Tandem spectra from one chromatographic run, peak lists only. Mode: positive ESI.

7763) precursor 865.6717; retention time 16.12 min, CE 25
83.9717:10.0% 83.9776:9.6% 92.1178:10.9% 104.8800:10.4% 144.9840:9.7% 221.2082:9.8% 346.0419:10.7% 476.8823:13.7% 581.5479:10.6% 865.6691:100.0%.

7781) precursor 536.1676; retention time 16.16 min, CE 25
91.0581:4.3% 149.0456:7.2% 167.0560:24.6% 223.0645:4.7% 225.0442:2.8% 239.0959:9.5% 281.0512:11.4% 299.0627:100.0% 344.9764:12.9% 359.0302:14.3% 415.0385:26.5% 503.1056:9.4%.

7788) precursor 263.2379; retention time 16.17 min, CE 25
80.9488:10.6% 81.0709:20.6% 95.0863:30.0% 109.1023:23.0% 121.1021:14.5% 123.1179:16.2% 133.1021:14.2% 147.1177:11.8% 149.1334:15.7% 161.1332:13.4% 175.1493:13.3% 189.1645:12.2% 245.2277:55.2% 263.2371:100.0%.

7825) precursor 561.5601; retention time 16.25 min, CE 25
140.3832:1.2% 561.5598:100.0%.

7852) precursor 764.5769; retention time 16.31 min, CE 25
88.1130:2.3% 102.1284:100.0%.

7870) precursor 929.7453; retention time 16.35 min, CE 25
449.2909:11.7% 461.3627:23.3% 487.3750:16.6% 505.3521:13.9% 559.3997:10.5% 577.5207:14.0% 599.5022:22.4% 658.5167:14.1% 671.5238:17.1% 727.5858:22.5% 771.6134:91.1% 787.6061:27.4% 883.7380:26.1% 929.7523:100.0%.

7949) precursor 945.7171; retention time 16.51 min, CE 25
88.1130:42.0% 89.1163:7.1% 575.5023:5.2% 597.4868:7.2% 599.5080:3.6% 621.4890:4.9% 877.7283:100.0%.

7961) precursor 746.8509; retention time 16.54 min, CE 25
82.9810:3.5% 82.9872:0.7% 746.8505:100.0%.

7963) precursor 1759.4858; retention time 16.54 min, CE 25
97.5224:2.9% 100.4130:3.4% 575.5073:2.3% 597.4880:5.5% 599.5046:4.3% 601.5225:3.6% 621.4882:9.4% 623.5050:8.4% 877.7288:82.5% 878.7311:12.2% 903.7444:100.0% 904.7480:16.5%.

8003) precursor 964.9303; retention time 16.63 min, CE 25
85.1021:4.1% 88.1128:2.6% 102.1286:100.0% 904.7500:2.1%.

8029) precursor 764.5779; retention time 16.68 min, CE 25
88.1128:2.7% 102.1286:100.0%.

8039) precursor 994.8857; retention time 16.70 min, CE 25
88.1130:100.0% 524.3820:2.1%.

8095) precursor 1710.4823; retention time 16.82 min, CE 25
94.8558:2.4% 97.7463:3.4% 575.5051:6.1% 577.5218:2.8% 597.4877:12.3% 599.5037:3.8% 601.5217:2.9% 623.5036:6.0% 827.7131:2.2% 853.7281:69.9% 854.7320:15.5% 879.7435:100.0% 880.7470:23.8% 905.7598:8.4%.

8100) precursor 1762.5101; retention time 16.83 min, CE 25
97.7465:2.8% 100.6370:3.5% 575.5052:2.1% 597.4882:4.4% 599.5052:2.5% 601.5213:6.2% 603.5374:2.9% 623.5040:13.6% 625.5205:4.0% 879.7440:75.6% 880.7468:12.2% 905.7593:100.0% 906.7637:16.6% 931.7808:2.1%.

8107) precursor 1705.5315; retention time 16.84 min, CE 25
81.0708:5.3% 95.0866:6.3% 109.1022:3.7% 239.2375:3.9% 263.2372:7.3% 551.5051:22.4% 575.3995:3.2% 575.5054:100.0% 576.5085:13.8% 577.5214:38.5% 578.5236:6.2% 601.5215:43.2% 602.5275:7.8% 603.5367:5.1%.

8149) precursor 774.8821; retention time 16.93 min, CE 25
86.0953:3.2% 86.1018:0.9% 774.8815:100.0%.

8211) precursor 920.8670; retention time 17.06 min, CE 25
88.1130:100.0%.

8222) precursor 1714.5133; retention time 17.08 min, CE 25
97.9704:3.5% 551.5057:4.1% 573.4884:4.2% 577.5213:8.8% 599.5038:13.6% 603.5375:5.9% 625.5196:11.0% 829.7296:12.2% 855.7444:64.6% 856.7473:11.5% 881.7596:100.0% 882.7631:17.9% 907.7756:49.5% 908.7788:9.6%.

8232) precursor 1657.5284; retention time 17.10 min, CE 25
81.0708:2.6% 83.0865:2.7% 85.1021:2.3% 95.0864:4.8% 97.1021:2.2% 109.1020:3.2% 239.2378:6.7% 265.2534:2.0% 549.4885:2.4% 551.5054:100.0% 552.5087:14.1% 577.5211:68.1% 578.5247:9.9% 579.5372:4.8%.

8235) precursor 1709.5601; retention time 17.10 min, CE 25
81.0708:5.1% 95.0865:6.8% 109.1021:4.6% 265.2538:6.8% 551.5057:48.7% 552.5083:8.6% 575.5060:13.9% 577.5215:100.0% 578.5247:17.9% 579.5370:10.6% 601.5215:7.1% 603.5374:86.6% 604.5410:15.9% 605.5538:8.7%.

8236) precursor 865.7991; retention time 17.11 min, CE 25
110.9266:59.8% 179.1004:48.0% 217.0405:49.9% 315.8805:45.0% 565.5169:58.5% 566.5182:83.6% 577.5150:63.4% 578.5205:78.6% 592.5396:100.0%.

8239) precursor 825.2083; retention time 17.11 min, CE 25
81.0708:4.1% 83.0865:3.6% 85.1022:3.7% 95.0864:6.2% 97.1020:2.5% 109.1020:4.6% 123.1176:2.8% 239.2378:7.5% 523.4742:3.3% 551.5054:100.0% 579.5369:3.4%.

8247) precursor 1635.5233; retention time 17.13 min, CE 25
81.0709:2.4% 83.0864:2.9% 85.1022:2.5% 95.0865:4.6% 109.1022:2.9% 239.2378:6.0% 240.2411:3.0% 523.4755:2.8% 524.4783:3.3% 551.5057:70.0% 552.5090:100.0% 553.5121:57.7% 554.5154:12.9% 580.5405:2.8%.

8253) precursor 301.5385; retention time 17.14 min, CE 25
76.8841:77.3% 83.3748:85.9% 93.2606:72.2% 98.2522:100.0% 147.9111:70.3%.

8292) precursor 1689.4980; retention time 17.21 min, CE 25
95.0797:3.5% 551.5064:7.6% 552.5074:3.0% 573.4874:6.9% 577.5206:8.0% 579.5380:3.2% 599.5038:11.6% 625.5236:4.1% 829.7281:24.1% 830.7280:3.9% 855.7444:100.0% 856.7480:21.6% 881.7594:75.6% 882.7643:15.2%.

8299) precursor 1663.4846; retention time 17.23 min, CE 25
92.1895:2.0% 95.0799:3.5% 551.5054:7.6% 573.4876:9.6% 577.5216:5.3% 599.5034:8.1% 829.7288:56.7% 830.7319:8.4% 855.7442:100.0% 856.7480:13.9%.

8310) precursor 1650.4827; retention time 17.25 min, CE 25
92.1894:3.3% 93.7466:3.6% 551.5056:9.5% 565.5201:5.0% 573.4875:15.2% 574.4899:2.1% 587.5037:8.3% 829.7285:94.3% 830.7318:21.7% 843.7437:100.0% 844.7472:21.0%.

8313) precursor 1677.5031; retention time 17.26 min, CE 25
551.5039:6.4% 565.5181:3.9% 573.4887:10.0% 577.5187:5.4% 587.5028:5.7% 599.5030:10.2% 829.7280:39.3% 830.7312:8.8% 843.7443:61.8% 844.7453:14.1% 855.7442:100.0% 856.7477:26.4% 869.7600:68.8% 870.7634:18.8%.

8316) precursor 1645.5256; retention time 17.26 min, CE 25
81.0710:2.3% 83.0865:2.3% 85.1023:2.1% 95.0863:4.4% 109.1020:3.7% 123.1180:2.3% 239.2378:5.6% 523.4711:2.2% 537.4915:6.8% 551.5057:100.0% 552.5084:11.2% 565.5208:43.6% 566.5224:5.3% 579.5364:8.3%.

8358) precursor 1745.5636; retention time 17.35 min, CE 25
98.1941:3.5% 577.5196:2.6% 579.5341:4.1% 599.5031:4.4% 601.5187:3.9% 605.5524:3.5% 627.5344:5.8% 857.7578:4.2% 883.7743:100.0% 884.7775:21.5% 909.7913:10.7% 910.7957:2.2%.

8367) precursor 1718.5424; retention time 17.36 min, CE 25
98.1936:3.2% 573.4861:2.7% 577.5204:2.8% 579.5353:7.5% 580.5388:3.5% 581.5420:2.3% 599.5031:4.3% 601.5185:8.9% 605.5524:3.0% 627.5348:4.9% 857.7584:59.1% 858.7625:12.3% 883.7739:100.0% 884.7770:21.3%.

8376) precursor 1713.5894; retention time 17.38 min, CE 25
81.0707:3.1% 83.0864:2.9% 95.0863:4.8% 97.1020:2.8% 109.1019:3.3% 239.2378:4.3% 551.5049:31.5% 552.5087:2.8% 577.5207:39.6% 578.5244:4.1% 579.5361:100.0% 580.5396:9.8% 605.5521:46.5% 606.5563:4.8%.

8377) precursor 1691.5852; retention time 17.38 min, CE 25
81.0707:4.5% 83.0864:4.3% 85.1020:4.3% 95.0863:7.1% 109.1019:4.8% 239.2375:6.5% 551.5049:37.1% 552.5081:54.4% 553.5113:29.4% 554.5146:6.2% 579.5363:67.5% 580.5394:100.0% 581.5424:58.6% 582.5457:13.4%.

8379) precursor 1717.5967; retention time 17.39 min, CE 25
95.0863:8.3% 551.5051:22.0% 552.5085:28.9% 553.5117:15.5% 577.5210:26.4% 578.5241:37.7% 579.5343:87.9% 580.5393:100.0% 581.5427:50.9% 582.5457:11.2% 605.5526:26.2% 606.5560:43.9% 607.5596:28.0% 608.5643:7.1%.

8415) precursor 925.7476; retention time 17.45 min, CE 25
88.1130:64.5% 89.1162:12.8% 551.5055:2.9% 573.4878:3.2% 579.5369:5.2% 601.5202:8.0% 857.7598:100.0%.

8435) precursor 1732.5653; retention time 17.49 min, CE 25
98.1943:3.5% 579.5365:6.8% 599.5056:4.3% 601.5186:9.0% 615.5370:3.9% 627.5363:6.3% 857.7600:29.0% 858.7642:5.1% 871.7760:60.5% 872.7774:8.3% 883.7760:100.0% 884.7780:14.7% 897.7911:51.5% 898.7953:8.7%.

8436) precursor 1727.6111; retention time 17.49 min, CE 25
81.0708:7.4% 95.0863:10.9% 551.5043:19.6% 565.5214:29.9% 577.5212:44.1% 578.5291:7.0% 579.5373:100.0% 580.5409:18.0% 591.5367:20.5% 593.5530:49.4% 594.5543:7.3% 605.5526:61.2% 606.5567:8.9% 619.5672:6.8%.

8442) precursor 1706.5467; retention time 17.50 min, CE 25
95.3038:3.4% 96.8611:3.4% 551.5059:2.7% 565.5206:2.6% 573.4871:4.7% 579.5364:7.6% 587.5031:4.3% 593.5535:2.9% 601.5192:11.1% 615.5362:4.3% 857.7596:96.9% 858.7632:22.0% 871.7751:100.0% 872.7783:24.0%.

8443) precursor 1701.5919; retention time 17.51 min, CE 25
81.0708:3.2% 83.0863:2.9% 95.0865:6.0% 97.1019:3.3% 109.1020:3.9% 239.2376:4.6% 551.5052:37.3% 552.5073:5.2% 565.5209:34.4% 566.5242:5.4% 579.5370:100.0% 580.5402:17.3% 593.5526:37.4% 594.5542:6.2%.

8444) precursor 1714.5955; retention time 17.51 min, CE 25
83.0862:3.9% 95.0862:3.8% 97.1021:3.0% 123.1171:3.1% 239.2377:5.3% 301.5421:3.5% 551.5052:33.2% 552.5048:3.8% 577.5214:38.5% 578.5235:5.2% 579.5370:100.0% 580.5399:14.3% 605.5533:49.8% 606.5583:6.2%.

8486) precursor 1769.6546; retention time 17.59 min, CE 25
81.0708:4.6% 83.0865:4.3% 85.1021:3.9% 95.0864:7.7% 97.1020:5.3% 109.1020:5.7% 267.2691:6.0% 579.5367:76.8% 580.5403:9.1% 605.5527:100.0% 606.5563:12.1% 607.5679:93.0% 608.5717:11.7% 633.5848:4.7%.

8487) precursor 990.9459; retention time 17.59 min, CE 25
85.1020:2.2% 102.1286:100.0% 127.0735:2.8%.

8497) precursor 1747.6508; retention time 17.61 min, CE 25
81.0708:4.8% 85.1021:4.9% 95.0864:7.8% 97.1020:4.5% 109.1020:5.2% 267.2691:4.4% 579.5367:69.7% 580.5397:100.0% 581.5427:55.1% 582.5459:11.8% 607.5680:36.9% 608.5714:57.3% 609.5746:33.3% 610.5778:8.0%.

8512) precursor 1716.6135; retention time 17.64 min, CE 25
81.0707:2.3% 83.0865:2.8% 95.0866:5.1% 109.1023:3.2% 123.1174:2.3% 239.2387:4.4% 551.5056:28.4% 552.5085:3.5% 577.5229:3.4% 578.5249:3.4% 579.5369:100.0% 580.5397:11.3% 607.5685:29.2% 608.5709:4.3%.

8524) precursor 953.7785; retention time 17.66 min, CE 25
88.1130:73.3% 89.1163:14.5% 579.5368:5.5% 601.5198:8.0% 607.5695:3.3% 629.5526:4.8% 885.7914:100.0%.

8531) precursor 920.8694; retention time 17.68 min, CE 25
81.0708:7.2% 83.0865:8.0% 88.1131:28.0% 95.0864:11.9% 97.1020:8.9% 109.1021:6.6% 577.5229:9.4% 593.5542:14.3% 605.5532:42.1% 607.5697:23.3% 619.5688:100.0% 621.5845:52.7% 633.5844:12.9% 647.6008:19.2%.

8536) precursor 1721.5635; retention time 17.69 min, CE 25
95.3036:3.2% 98.4182:3.4% 573.4885:4.0% 579.5369:10.8% 601.5190:14.2% 607.5673:3.4% 629.5503:4.8% 855.7441:13.4% 856.7479:23.4% 857.7582:100.0% 858.7627:15.2% 885.7909:98.0% 886.7943:32.4% 887.7980:9.7%.

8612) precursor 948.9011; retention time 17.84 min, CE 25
88.0769:2.3% 88.1130:100.0% 577.5181:2.1% 649.6142:3.4% 675.6381:5.7%.

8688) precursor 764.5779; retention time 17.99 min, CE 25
102.1286:100.0%.

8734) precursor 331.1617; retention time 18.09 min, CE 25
83.0863:2.7% 95.0865:2.7% 98.9849:17.3% 102.1286:100.0% 106.8512:2.2% 109.1019:3.5% 129.8411:2.3% 265.7943:2.4% 313.2766:3.8%.

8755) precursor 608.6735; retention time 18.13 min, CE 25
268.3026:3.9% 282.3164:100.0% 496.2715:3.9% 520.5836:38.4% 538.5950:6.6% 608.6716:56.0%.

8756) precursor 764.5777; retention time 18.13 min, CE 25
102.1286:100.0%.

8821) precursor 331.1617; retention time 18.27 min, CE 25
97.1021:2.2% 98.9849:16.3% 102.1286:100.0% 176.9898:3.8% 313.2751:3.4%.

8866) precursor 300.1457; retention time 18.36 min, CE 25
75.0344:1.0% 75.0383:0.8% 89.0602:2.2% 110.9223:0.8% 133.0865:1.7% 144.8796:0.9% 300.1453:100.0%.

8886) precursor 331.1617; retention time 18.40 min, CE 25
98.9851:18.6% 102.1286:100.0% 113.8738:2.0% 176.9898:4.1% 189.2277:2.2% 230.1391:2.4% 313.2753:4.7%.

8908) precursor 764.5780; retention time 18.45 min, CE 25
102.1286:100.0%.

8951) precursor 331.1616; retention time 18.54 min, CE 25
81.0710:2.3% 98.9850:15.9% 102.1286:100.0% 168.0340:2.1% 174.9918:2.3% 176.9896:3.1% 230.1356:2.4% 313.2760:2.2%.

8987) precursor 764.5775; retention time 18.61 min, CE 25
102.1286:100.0%.

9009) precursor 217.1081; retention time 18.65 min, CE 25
80.9488:9.7% 83.0498:4.6% 89.0603:5.9% 97.0654:3.6% 101.0604:6.6% 111.0448:27.1% 129.0555:10.8% 133.1015:3.6% 143.0709:19.5% 155.0709:56.0% 161.0816:5.7% 173.0816:71.0% 199.0972:8.3% 217.1072:100.0%.

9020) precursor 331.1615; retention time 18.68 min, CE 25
97.1017:2.1% 98.9849:14.8% 102.1286:100.0% 176.9900:3.4% 291.9066:2.4% 313.2723:2.2%.

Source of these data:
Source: Mus musculus
Mass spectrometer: Thermo Q Exactive Plus Orbitrap
Treatment: normal diet
Time: 16 weeks
Genotype: wild type
Material: liver
Method: positive mode, reversed phase C18
Sample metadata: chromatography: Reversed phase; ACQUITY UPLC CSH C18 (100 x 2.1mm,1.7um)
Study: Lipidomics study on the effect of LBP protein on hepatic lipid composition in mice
